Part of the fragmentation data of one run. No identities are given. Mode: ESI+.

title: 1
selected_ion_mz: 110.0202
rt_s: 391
m_z: [77.0012, 77.9982, 81.9389, 82.9947, 87.0044, 88.0057, 88.0220, 88.1024, 90.0079, 96.0101, 98.0157, 99.0135, 99.9502, 106.0167, 106.9952, 110.0188]
relInt: [0.10, 0.10, 0.14, 0.16, 0.63, 0.15, 0.08, 0.07, 0.26, 0.21, 0.11, 1.00, 0.12, 0.14, 0.09, 1.00]

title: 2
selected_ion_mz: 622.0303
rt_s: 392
m_z: [186.9559, 245.9481, 269.9329, 270.9309, 270.9840, 288.9261, 290.9288, 305.2397, 334.9347, 349.9647, 374.0316, 393.9742, 412.9674, 416.9643, 424.1325, 455.9933, 477.9802, 495.0269, 540.0021, 558.0068, 567.3316, 622.0296]
relInt: [0.04, 0.05, 0.04, 0.04, 0.04, 0.05, 0.15, 0.05, 0.05, 0.04, 0.04, 0.09, 0.05, 0.06, 0.04, 0.07, 0.07, 0.05, 0.07, 0.05, 0.04, 1.00]

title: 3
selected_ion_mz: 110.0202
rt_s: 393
m_z: [77.9978, 82.9966, 87.0042, 90.0073, 90.9467, 96.0111, 98.0128, 98.9329, 99.0123, 99.1130, 103.9976, 108.0162, 110.0197]
relInt: [0.14, 0.08, 0.35, 0.09, 0.07, 0.08, 0.21, 0.04, 0.35, 0.04, 0.02, 0.02, 1.00]

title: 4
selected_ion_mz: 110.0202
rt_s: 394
m_z: [77.9996, 82.9971, 87.0036, 87.0226, 90.0088, 90.9473, 96.0089, 97.0135, 99.0109, 100.0101, 110.0200]
relInt: [0.15, 0.21, 0.91, 0.16, 0.21, 0.10, 0.10, 0.12, 0.11, 0.10, 1.00]

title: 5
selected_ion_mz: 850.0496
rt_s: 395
m_z: [86.0963, 115.9615, 180.9541, 228.1194, 236.9602, 241.8063, 297.9308, 340.9208, 369.9908, 540.7662, 568.1490, 577.4429, 656.9999, 772.2665, 795.5178, 795.7830, 807.9930, 808.9965, 810.0104, 811.5284, 811.6386, 850.0436]
relInt: [0.12, 0.10, 0.14, 0.09, 0.09, 0.08, 0.09, 0.09, 0.09, 0.12, 0.09, 0.08, 0.12, 0.11, 0.12, 0.10, 1.00, 0.23, 0.09, 0.13, 0.15, 0.24]

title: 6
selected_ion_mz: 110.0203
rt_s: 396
m_z: [77.9979, 78.9992, 87.0037, 90.0090, 97.0104, 99.0127, 99.9484, 110.0204]
relInt: [1.00, 0.23, 0.42, 0.22, 0.16, 0.93, 0.16, 0.66]

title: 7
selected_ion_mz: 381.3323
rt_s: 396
m_z: [111.0356, 130.0461, 134.0878, 140.0662, 157.1048, 170.9245, 172.9453, 192.0276, 256.0514, 278.8106, 318.8760, 331.8499, 339.0127, 346.7708, 363.3133, 365.2918, 381.3288]
relInt: [0.06, 0.05, 0.05, 0.05, 0.08, 0.04, 0.04, 0.04, 0.06, 0.05, 0.05, 0.04, 0.01, 0.04, 0.11, 0.07, 1.00]

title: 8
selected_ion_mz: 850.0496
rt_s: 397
m_z: [161.0318, 175.9840, 184.0785, 245.0110, 261.0678, 348.9685, 431.9455, 449.9475, 561.9571, 569.0521, 583.9664, 595.3121, 655.9762, 693.3044, 698.6617, 754.2680, 783.0808, 786.0139, 807.8666, 807.9918, 829.9540, 850.0490]
relInt: [0.12, 0.18, 0.33, 0.17, 0.14, 0.13, 0.12, 0.14, 0.13, 0.12, 0.14, 0.15, 0.12, 0.12, 0.18, 0.15, 0.12, 0.15, 0.13, 1.00, 0.15, 0.38]

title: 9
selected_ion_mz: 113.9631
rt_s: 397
m_z: [86.0627, 111.9873, 113.9635]
relInt: [0.08, 0.07, 1.00]

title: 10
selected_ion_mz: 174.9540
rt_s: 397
m_z: [116.9687, 133.9298, 135.9172, 136.1301, 141.9855, 150.9350, 151.9453, 153.9604, 168.9481, 169.9470]
relInt: [0.23, 1.00, 0.35, 0.32, 0.16, 0.25, 0.36, 0.20, 0.18, 0.23]

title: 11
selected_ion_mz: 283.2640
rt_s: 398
m_z: [109.1049, 113.9641, 149.8675, 173.1567, 205.9979, 210.1896, 215.1211, 218.0050, 233.8223, 238.7960, 242.8892, 242.9985, 243.1122, 243.8469, 251.9446, 266.2602, 283.2657]
relInt: [0.44, 0.40, 0.29, 0.45, 0.23, 0.30, 0.20, 0.06, 0.20, 0.13, 0.35, 0.39, 0.27, 0.10, 0.37, 0.35, 1.00]

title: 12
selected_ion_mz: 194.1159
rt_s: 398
m_z: [83.9312, 88.9573, 95.0528, 135.0446, 137.9660, 170.9395, 180.8701, 194.1177]
relInt: [0.24, 0.25, 0.13, 0.16, 0.22, 0.24, 0.22, 1.00]

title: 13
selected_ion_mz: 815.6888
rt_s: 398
m_z: [98.9835, 184.0737, 185.0743, 341.7430, 363.9874, 424.7170, 467.9151, 813.6878, 815.6907]
relInt: [0.04, 1.00, 0.08, 0.04, 0.05, 0.04, 0.04, 0.13, 0.16]

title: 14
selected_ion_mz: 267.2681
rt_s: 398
m_z: [83.0844, 95.0864, 109.1019, 110.1012, 111.1247, 137.1275, 149.9418, 179.1751, 221.8893, 229.9680, 246.0071, 249.2509, 267.2716]
relInt: [0.55, 0.89, 0.31, 0.29, 0.45, 0.23, 0.32, 0.38, 0.47, 0.32, 0.32, 0.66, 1.00]

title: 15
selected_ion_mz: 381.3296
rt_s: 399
m_z: [111.0333, 133.0830, 179.1436, 192.0317, 199.1835, 205.9879, 214.0279, 234.0794, 235.2782, 266.7789, 303.2003, 336.9729, 340.8211, 344.2038, 345.2774, 357.8209, 362.1696, 363.3155, 365.2995, 367.1200, 374.3746, 381.3306]
relInt: [0.05, 0.04, 0.05, 0.04, 0.01, 0.05, 0.04, 0.04, 0.01, 0.03, 0.06, 0.03, 0.03, 0.06, 0.03, 0.02, 0.03, 0.10, 0.05, 0.01, 0.07, 1.00]

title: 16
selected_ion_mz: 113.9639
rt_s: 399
m_z: [90.9520, 113.9625]
relInt: [0.19, 1.00]

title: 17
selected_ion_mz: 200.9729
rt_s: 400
m_z: [108.9616, 112.9568, 114.9705, 115.9761, 133.9911, 153.9604, 155.9750, 158.9725, 159.9425, 160.9848, 176.9605, 177.9592, 177.9810, 182.9633, 183.9608, 183.9819, 184.0974, 194.9658, 200.9736]
relInt: [0.27, 0.26, 0.34, 0.27, 0.27, 0.69, 0.52, 0.24, 0.10, 0.30, 0.26, 0.39, 0.32, 0.23, 0.23, 0.20, 0.27, 0.26, 1.00]

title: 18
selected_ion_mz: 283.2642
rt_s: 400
m_z: [113.9671, 123.1097, 126.0124, 149.1303, 177.1686, 200.8700, 202.0145, 205.9520, 209.8823, 213.8961, 214.8942, 217.0194, 218.0131, 241.8811, 254.1511, 256.1171, 259.8984, 260.8922, 262.0003, 265.2502, 266.2541, 283.2660]
relInt: [0.21, 0.23, 0.26, 0.16, 0.17, 0.19, 0.18, 0.16, 0.14, 0.15, 0.15, 0.20, 0.14, 0.32, 0.11, 0.11, 0.13, 0.16, 0.26, 0.19, 0.20, 1.00]

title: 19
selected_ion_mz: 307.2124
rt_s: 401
m_z: [120.9996, 137.0051, 205.1090, 206.8836, 224.1228, 230.0451, 241.0996, 263.1218, 263.8919, 272.8759, 278.0660, 280.8717, 289.0423, 305.2477]
relInt: [0.55, 0.62, 0.50, 0.31, 0.73, 0.66, 0.10, 0.58, 0.55, 0.41, 0.40, 0.35, 0.63, 1.00]

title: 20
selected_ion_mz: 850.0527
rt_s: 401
m_z: [184.0730, 233.1194, 259.1304, 282.8939, 317.9347, 383.2770, 388.8701, 388.9897, 394.2624, 415.0432, 451.9500, 541.7544, 543.9833, 586.8192, 621.5326, 660.1611, 661.1826, 808.0096, 808.1908, 809.0203, 848.0581, 850.0438]
relInt: [0.29, 0.13, 0.10, 0.15, 0.19, 0.15, 0.12, 0.17, 0.12, 0.14, 0.12, 0.11, 0.20, 0.19, 0.10, 0.13, 0.11, 1.00, 0.13, 0.17, 0.18, 0.31]

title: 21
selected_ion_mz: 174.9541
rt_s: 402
m_z: [92.8975, 131.9283, 132.9270, 133.9274, 135.9238, 151.9435, 155.9774]
relInt: [0.08, 0.20, 0.15, 1.00, 0.21, 0.31, 0.20]

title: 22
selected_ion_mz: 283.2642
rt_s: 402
m_z: [95.0784, 115.1421, 135.1177, 140.1494, 142.9544, 151.0749, 157.1183, 171.1405, 200.7937, 200.8765, 205.1973, 218.9429, 225.2160, 241.8833, 242.8801, 245.2233, 247.2407, 258.9596, 259.9012, 260.8956, 265.1465, 278.0143]
relInt: [0.59, 0.17, 1.00, 0.71, 0.36, 0.82, 0.41, 0.35, 0.34, 0.63, 0.41, 0.87, 0.72, 0.89, 0.31, 0.63, 0.60, 0.55, 0.33, 0.31, 0.73, 0.41]

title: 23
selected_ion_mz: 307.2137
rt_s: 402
m_z: [85.1051, 121.0116, 122.0197, 135.1145, 137.0071, 153.0011, 179.9818, 221.1034, 228.9023, 255.0912, 280.8854, 285.0651, 285.8434, 305.2545, 307.2132]
relInt: [0.33, 0.17, 0.24, 0.19, 0.23, 0.21, 0.37, 0.21, 0.14, 0.32, 0.25, 0.10, 0.27, 0.63, 1.00]

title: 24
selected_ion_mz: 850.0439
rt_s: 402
m_z: [149.9438, 184.0670, 185.0771, 253.0657, 284.8522, 286.9137, 411.8383, 419.7922, 431.9445, 486.4488, 489.1851, 545.6568, 578.5036, 625.7111, 627.9758, 675.9801, 702.5374, 795.0081, 808.0096, 808.9958, 809.0426, 850.0391]
relInt: [0.17, 0.33, 0.21, 0.17, 0.16, 0.17, 0.16, 0.24, 0.23, 0.16, 0.19, 0.16, 0.19, 0.20, 0.20, 0.17, 0.18, 0.17, 1.00, 0.29, 0.16, 0.35]

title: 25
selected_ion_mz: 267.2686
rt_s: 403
m_z: [95.0855, 123.1154, 125.1290, 126.0071, 139.9876, 173.0709, 176.1256, 189.9946, 191.0653, 209.8590, 223.1962, 226.0130, 233.8987, 245.9677, 249.2626, 253.1336]
relInt: [0.80, 1.00, 0.37, 0.24, 0.24, 0.28, 0.28, 0.18, 0.28, 0.17, 0.06, 0.31, 0.16, 0.48, 0.50, 0.43]

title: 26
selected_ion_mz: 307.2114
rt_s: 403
m_z: [137.0086, 141.9548, 153.0064, 153.9966, 196.7633, 213.8616, 221.7627, 222.7736, 223.1227, 229.8653, 235.8237, 240.8742, 266.1998, 270.8802, 272.8730, 275.0774, 284.8671, 285.8401, 305.0972, 305.2464]
relInt: [0.48, 0.44, 0.74, 0.53, 0.19, 0.35, 0.14, 0.35, 0.40, 0.51, 0.36, 0.32, 0.37, 0.38, 0.36, 0.39, 0.37, 0.36, 0.12, 1.00]

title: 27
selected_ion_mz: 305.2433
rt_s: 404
m_z: [107.0719, 124.1263, 170.9856, 171.0089, 208.8802, 223.1162, 253.9229, 261.9761, 263.2045, 264.2077, 266.8373, 275.1556, 279.8517, 285.2070, 289.2145, 303.2322, 305.2446]
relInt: [0.27, 0.31, 0.20, 0.31, 0.13, 0.16, 0.24, 0.14, 0.18, 0.32, 0.18, 0.27, 0.21, 0.27, 0.20, 0.15, 1.00]

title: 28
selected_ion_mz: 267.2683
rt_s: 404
m_z: [93.0715, 97.1006, 109.1017, 123.1168, 139.9914, 165.1601, 183.0650, 186.1607, 203.1442, 207.1764, 208.2120, 249.2596, 267.2712]
relInt: [0.26, 0.15, 0.25, 0.29, 0.18, 0.17, 0.19, 0.08, 0.19, 0.15, 0.14, 0.29, 1.00]

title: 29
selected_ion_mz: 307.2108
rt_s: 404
m_z: [121.0126, 125.1308, 137.0127, 154.0037, 177.9341, 201.8894, 205.0105, 220.9198, 221.1019, 223.1281, 225.8418, 237.8920, 239.1103, 247.0624, 247.1695, 248.8677, 254.8704, 271.8902, 272.8773, 289.1917, 305.2458, 307.2073]
relInt: [0.76, 0.30, 0.16, 0.20, 0.30, 0.19, 0.12, 0.25, 0.16, 0.23, 0.31, 0.09, 0.22, 0.15, 0.26, 0.22, 0.14, 0.12, 0.29, 0.17, 0.24, 1.00]

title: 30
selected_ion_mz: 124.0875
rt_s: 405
m_z: [115.9624, 124.0852]
relInt: [0.15, 1.00]

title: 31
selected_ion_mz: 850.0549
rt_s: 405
m_z: [113.9642, 184.0849, 189.9388, 290.7813, 301.0064, 381.1935, 408.9876, 431.9359, 470.9445, 503.9363, 513.6680, 543.9861, 549.8478, 557.0953, 655.0513, 666.6730, 772.5871, 787.8770, 808.0041, 809.0226, 830.9626, 837.6227]
relInt: [0.16, 0.21, 0.12, 0.12, 0.10, 0.08, 0.09, 0.10, 0.09, 0.11, 0.14, 0.12, 0.08, 0.12, 0.11, 0.10, 0.12, 0.10, 1.00, 0.08, 0.08, 0.10]

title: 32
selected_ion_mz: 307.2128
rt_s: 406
m_z: [137.0086, 138.0099, 141.9616, 153.0034, 155.0179, 160.1169, 167.0657, 205.1068, 212.0931, 221.1134, 223.1147, 223.1506, 232.8780, 247.1998, 265.1622, 276.8729, 283.1865, 283.9715, 289.1978, 290.8867, 305.2455, 307.2135]
relInt: [0.17, 0.14, 0.13, 0.14, 0.13, 0.13, 0.09, 0.09, 0.13, 0.19, 0.56, 0.09, 0.12, 0.15, 0.15, 0.14, 0.14, 0.14, 0.42, 0.09, 0.47, 1.00]

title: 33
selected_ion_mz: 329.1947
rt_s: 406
m_z: [103.0758, 117.0358, 121.0158, 137.0080, 156.0085, 187.8627, 200.8716, 202.0115, 206.1330, 223.1174, 226.9211, 232.9557, 239.1225, 240.1167, 246.1315, 248.8549, 289.1987, 305.9015, 307.2099, 308.2076, 327.2708, 329.1984]
relInt: [0.27, 0.15, 0.91, 0.73, 0.05, 0.23, 0.30, 0.20, 0.42, 0.38, 0.21, 0.29, 0.32, 0.28, 0.19, 0.30, 0.35, 0.23, 0.99, 0.33, 0.66, 1.00]

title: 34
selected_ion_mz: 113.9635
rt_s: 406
m_z: [96.9382, 113.9633]
relInt: [0.06, 1.00]

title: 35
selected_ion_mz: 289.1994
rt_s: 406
m_z: [109.1047, 121.0127, 122.0104, 137.0071, 153.0041, 162.9051, 171.0119, 194.0270, 205.1103, 207.9312, 223.1136, 239.1152, 239.9502, 244.0395, 260.9718, 265.0905, 266.9654]
relInt: [0.33, 0.79, 0.28, 0.42, 0.67, 0.23, 0.70, 0.20, 0.80, 0.36, 1.00, 0.87, 0.28, 0.15, 0.20, 0.16, 0.10]

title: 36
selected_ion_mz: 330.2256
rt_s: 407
m_z: [121.0110, 154.9643, 155.0214, 171.0095, 176.9670, 178.0342, 190.9131, 192.1869, 205.1036, 222.9846, 223.1134, 227.9463, 236.1736, 239.1062, 243.1003, 246.1332, 269.2694, 290.2095, 307.2090, 308.2045, 309.2057, 319.0182]
relInt: [0.22, 0.17, 0.17, 0.18, 0.22, 0.19, 0.16, 0.23, 0.21, 0.13, 0.17, 0.13, 0.22, 0.30, 0.24, 0.16, 0.16, 0.16, 1.00, 0.14, 0.17, 0.20]

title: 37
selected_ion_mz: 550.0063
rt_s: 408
m_z: [115.9568, 133.9702, 156.9866, 158.9629, 249.9247, 281.7990, 291.2408, 299.0613, 303.9037, 330.9686, 342.9326, 384.2055, 447.0793, 510.4974, 511.7612, 517.9940, 526.9897, 527.4825, 527.9958, 528.9975, 538.4940, 539.5172]
relInt: [0.12, 0.15, 0.14, 0.13, 0.13, 0.14, 0.12, 0.13, 0.15, 0.13, 0.22, 0.13, 0.15, 0.15, 0.14, 0.17, 1.00, 0.22, 0.25, 0.16, 0.30, 0.12]

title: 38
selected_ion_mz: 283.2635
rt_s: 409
m_z: [85.1021, 122.9662, 144.1454, 151.1511, 172.8592, 182.2033, 187.9736, 198.8721, 205.0864, 213.8826, 218.8628, 225.2278, 256.0582, 265.2481, 266.2473, 283.2655]
relInt: [0.28, 0.23, 0.22, 0.27, 0.13, 0.21, 0.28, 0.26, 0.10, 0.34, 0.23, 0.18, 0.04, 0.21, 0.20, 1.00]

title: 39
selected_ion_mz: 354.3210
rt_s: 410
m_z: [85.0462, 97.0479, 99.0625, 101.0452, 118.0323, 135.0817, 147.0868, 147.1215, 181.1260, 193.1876, 197.2276, 212.1770, 267.8448, 295.2817, 310.1563, 312.9985, 313.2908, 314.1315, 331.2087, 331.3007, 335.2960, 354.3174]
relInt: [0.10, 0.14, 0.12, 0.15, 0.11, 0.10, 0.14, 0.10, 0.12, 0.14, 0.17, 0.15, 0.12, 0.22, 0.26, 0.11, 0.50, 0.10, 0.10, 0.75, 0.25, 1.00]

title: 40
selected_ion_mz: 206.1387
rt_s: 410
m_z: [111.0437, 162.1041, 176.9715, 186.9245, 188.1271, 206.1353]
relInt: [0.31, 0.11, 0.04, 0.26, 0.43, 1.00]

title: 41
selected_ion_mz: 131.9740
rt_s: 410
m_z: [88.0126, 90.9035, 90.9940, 104.9557, 108.9151, 110.0153, 111.0168, 113.9592, 118.1111, 121.9634, 126.9773, 128.9595]
relInt: [0.38, 0.68, 0.44, 0.46, 0.31, 0.09, 0.49, 1.00, 0.06, 0.14, 0.60, 0.27]

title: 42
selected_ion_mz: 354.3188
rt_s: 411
m_z: [77.0033, 95.0855, 113.0801, 137.1297, 156.9884, 174.9525, 185.1462, 197.1546, 255.8714, 283.8754, 285.8452, 307.2981, 313.2910, 315.3097, 320.2336, 331.3037, 331.9814, 332.3055, 335.2944, 344.8596, 352.3209, 354.3214]
relInt: [0.14, 0.11, 0.15, 0.16, 0.13, 0.15, 0.10, 0.16, 0.14, 0.12, 0.14, 0.13, 0.21, 0.14, 0.15, 0.77, 0.12, 0.30, 0.55, 0.15, 0.57, 1.00]

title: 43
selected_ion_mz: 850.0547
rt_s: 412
m_z: [87.0970, 184.0553, 184.0772, 222.9089, 269.9372, 285.9502, 299.9255, 339.0633, 349.9621, 434.9370, 488.7898, 508.6591, 550.8820, 583.9688, 652.1879, 675.9940, 807.9951, 808.0858, 809.0027, 847.6616, 847.6871, 850.0533]
relInt: [0.17, 0.16, 0.22, 0.16, 0.17, 0.17, 0.22, 0.18, 0.19, 0.19, 0.17, 0.22, 0.21, 0.20, 0.19, 0.27, 1.00, 0.17, 0.42, 0.19, 0.19, 0.59]

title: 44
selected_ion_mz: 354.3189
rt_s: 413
m_z: [96.0163, 101.0410, 111.1146, 111.9819, 123.1252, 133.0933, 137.0569, 148.0840, 167.1397, 173.9677, 243.0173, 284.1465, 295.8467, 297.1275, 306.9941, 313.2916, 331.2477, 331.3034, 331.3720, 332.3043, 349.3098, 354.3212]
relInt: [0.15, 0.15, 0.16, 0.14, 0.14, 0.14, 0.14, 0.11, 0.12, 0.15, 0.13, 0.16, 0.12, 0.12, 0.14, 0.36, 0.11, 0.50, 0.18, 0.33, 0.18, 1.00]

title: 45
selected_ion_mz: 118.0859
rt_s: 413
m_z: [113.9640, 118.0847]
relInt: [0.12, 1.00]

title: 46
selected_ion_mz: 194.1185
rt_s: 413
m_z: [109.0959, 131.9499, 135.0925, 136.0822, 147.1148, 161.9182, 168.0800, 171.9373, 176.0782, 194.1151]
relInt: [0.18, 0.47, 0.18, 0.20, 0.14, 0.14, 0.19, 0.14, 0.22, 1.00]

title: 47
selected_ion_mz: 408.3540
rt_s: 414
m_z: [114.1030, 184.0734, 184.9505, 191.0039, 191.0226, 216.9472, 226.9533, 230.0684, 257.1976, 264.2672, 265.2761, 280.2807, 281.1812, 306.2877, 317.1075, 324.1534, 342.9317, 365.1375, 369.3884, 371.8044]
relInt: [0.16, 1.00, 0.07, 0.17, 0.14, 0.17, 0.14, 0.09, 0.11, 0.56, 0.21, 0.12, 0.10, 0.06, 0.07, 0.07, 0.11, 0.10, 0.11, 0.09]

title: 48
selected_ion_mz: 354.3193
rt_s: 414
m_z: [97.0969, 99.0599, 100.0591, 113.0774, 117.0720, 145.0094, 228.1392, 238.8237, 245.2314, 295.2788, 306.8614, 313.2915, 331.1334, 331.3005, 332.2061, 336.3093, 337.1684, 337.3384, 338.2662, 352.2672, 352.3134, 354.3185]
relInt: [0.11, 0.12, 0.16, 0.19, 0.20, 0.10, 0.07, 0.10, 0.11, 0.09, 0.09, 0.23, 0.10, 1.00, 0.08, 0.07, 0.07, 0.14, 0.09, 0.09, 0.08, 0.68]

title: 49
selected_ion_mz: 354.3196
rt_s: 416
m_z: [77.0069, 113.0797, 123.0484, 123.1177, 127.0961, 131.0880, 149.0985, 194.9418, 227.8743, 286.1663, 293.2603, 295.2800, 296.2827, 308.8967, 313.2937, 314.2859, 318.1807, 331.3033, 332.3033, 336.2974, 338.3410, 354.3168]
relInt: [0.16, 0.11, 0.10, 0.05, 0.08, 0.11, 0.15, 0.08, 0.13, 0.07, 0.17, 0.13, 0.11, 0.10, 0.33, 0.08, 0.04, 0.39, 0.06, 0.08, 0.07, 1.00]

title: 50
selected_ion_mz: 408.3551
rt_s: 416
m_z: [183.2124, 184.0725, 214.0324, 247.2354, 251.0911, 251.2279, 262.2448, 264.2648, 276.2276, 280.2704, 309.8981, 325.1554, 346.2055, 363.1594, 370.3208, 371.3640, 383.1601, 385.7770, 398.3426, 399.8487]
relInt: [0.11, 1.00, 0.07, 0.12, 0.06, 0.15, 0.10, 0.42, 0.11, 0.13, 0.07, 0.05, 0.09, 0.06, 0.16, 0.09, 0.13, 0.13, 0.13, 0.14]

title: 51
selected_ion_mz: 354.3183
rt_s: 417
m_z: [101.0517, 117.0728, 125.1312, 150.1035, 163.1141, 171.1291, 189.1263, 207.0980, 219.9527, 271.2531, 285.0564, 292.8700, 294.8738, 313.2944, 314.2868, 330.9210, 331.3027, 332.3043, 333.2921, 337.3063, 349.3396, 354.3189]
relInt: [0.14, 0.19, 0.21, 0.16, 0.17, 0.15, 0.13, 0.18, 0.16, 0.24, 0.20, 0.18, 0.13, 0.85, 0.26, 0.16, 0.82, 0.42, 0.14, 0.17, 0.21, 1.00]

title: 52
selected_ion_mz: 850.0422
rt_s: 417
m_z: [184.0712, 185.0740, 223.0688, 227.9314, 229.1237, 323.2293, 354.8086, 373.2480, 451.9545, 457.1646, 505.0087, 507.7220, 552.9448, 572.5421, 655.9688, 675.9994, 761.2170, 771.0644, 789.4456, 808.0110, 829.6222, 847.6868]
relInt: [0.31, 0.13, 0.11, 0.17, 0.14, 0.15, 0.11, 0.16, 0.11, 0.11, 0.12, 0.11, 0.14, 0.17, 0.20, 0.19, 0.11, 0.15, 0.19, 1.00, 0.11, 0.13]

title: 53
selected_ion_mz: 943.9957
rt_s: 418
m_z: [83.0226, 238.1405, 315.1940, 462.9969, 579.5438, 598.8055, 616.7133, 663.8455, 685.1463, 701.0085, 735.9694, 750.5688, 771.6872, 775.3386, 795.2619, 799.4870, 846.1436, 884.9325, 893.7545, 900.0809, 918.5082, 943.9907]
relInt: [0.29, 0.30, 0.35, 0.36, 0.26, 0.33, 0.43, 0.37, 0.30, 0.41, 0.35, 0.29, 0.37, 0.44, 0.42, 0.32, 0.35, 0.33, 0.36, 0.26, 0.32, 1.00]

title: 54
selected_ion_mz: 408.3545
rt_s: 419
m_z: [149.1318, 184.0713, 195.1250, 197.2183, 225.0574, 239.0167, 249.1031, 264.2681, 265.2697, 303.1273, 325.1323, 325.9593, 331.3518, 336.7723, 368.3832, 375.3689, 387.9825, 391.2744, 400.8400]
relInt: [0.13, 1.00, 0.16, 0.13, 0.12, 0.11, 0.08, 0.29, 0.14, 0.14, 0.14, 0.10, 0.12, 0.13, 0.28, 0.04, 0.18, 0.12, 0.20]

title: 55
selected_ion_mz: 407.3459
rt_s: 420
m_z: [85.1027, 117.9613, 137.0096, 150.0273, 172.9892, 184.0720, 185.0844, 186.0718, 241.8900, 264.2678, 266.2782, 289.8803, 320.0603, 347.1600, 350.2871, 356.1367, 370.2124, 386.0805, 388.1001, 388.3641, 398.3388, 400.3527]
relInt: [0.10, 0.07, 0.07, 0.11, 0.07, 1.00, 0.15, 0.10, 0.05, 0.33, 0.10, 0.08, 0.13, 0.07, 0.12, 0.05, 0.06, 0.04, 0.12, 0.08, 0.26, 0.13]

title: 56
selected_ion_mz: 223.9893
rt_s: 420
m_z: [99.9651, 113.9404, 138.9607, 140.0001, 141.9377, 159.9709, 170.1179, 183.1352, 183.9696, 200.9726, 202.9706, 211.1128, 213.8582]
relInt: [0.20, 0.14, 0.09, 0.15, 0.29, 0.17, 0.13, 0.05, 0.16, 1.00, 0.18, 0.07, 0.04]

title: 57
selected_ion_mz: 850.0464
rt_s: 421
m_z: [184.0759, 187.0790, 248.9206, 256.9242, 299.9293, 333.0587, 341.0099, 352.2678, 469.9308, 563.9614, 626.8193, 684.7064, 705.1197, 722.1976, 778.8339, 808.0086, 809.0208, 811.6714, 845.6890, 846.9641, 847.7600, 850.0433]
relInt: [0.99, 0.12, 0.15, 0.13, 0.14, 0.11, 0.15, 0.13, 0.11, 0.11, 0.14, 0.13, 0.14, 0.15, 0.11, 1.00, 0.16, 0.11, 0.17, 0.11, 0.11, 0.40]

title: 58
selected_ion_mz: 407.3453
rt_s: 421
m_z: [78.0031, 184.0733, 189.1633, 244.8698, 264.2665, 265.2716, 292.2947, 322.9653, 345.2679, 350.8083, 365.1339, 365.1767, 373.2834, 381.8628, 396.1220, 398.8568, 399.3471, 400.3460]
relInt: [0.08, 1.00, 0.05, 0.06, 0.51, 0.13, 0.05, 0.04, 0.05, 0.11, 0.08, 0.06, 0.07, 0.07, 0.09, 0.09, 0.13, 0.09]

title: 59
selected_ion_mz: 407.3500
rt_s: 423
m_z: [152.9053, 184.0725, 185.0827, 185.8402, 188.0824, 223.1147, 264.2682, 265.2691, 319.0383, 351.3580, 366.3766, 368.0392, 385.2343, 403.2266, 405.2959]
relInt: [0.10, 1.00, 0.16, 0.04, 0.09, 0.12, 0.43, 0.12, 0.15, 0.10, 0.08, 0.06, 0.12, 0.10, 0.11]

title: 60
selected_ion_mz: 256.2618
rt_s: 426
m_z: [116.9932, 144.9525, 163.1679, 189.9351, 213.8888, 214.8887, 215.9902, 226.9834, 233.8530, 238.2102]
relInt: [0.56, 0.53, 1.00, 1.00, 0.51, 0.62, 0.55, 0.72, 1.00, 0.49]

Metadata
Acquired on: maXis
Run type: blank
Method: C18 reverse phase, ESI positive, maXis
Dataset: Children Saliva
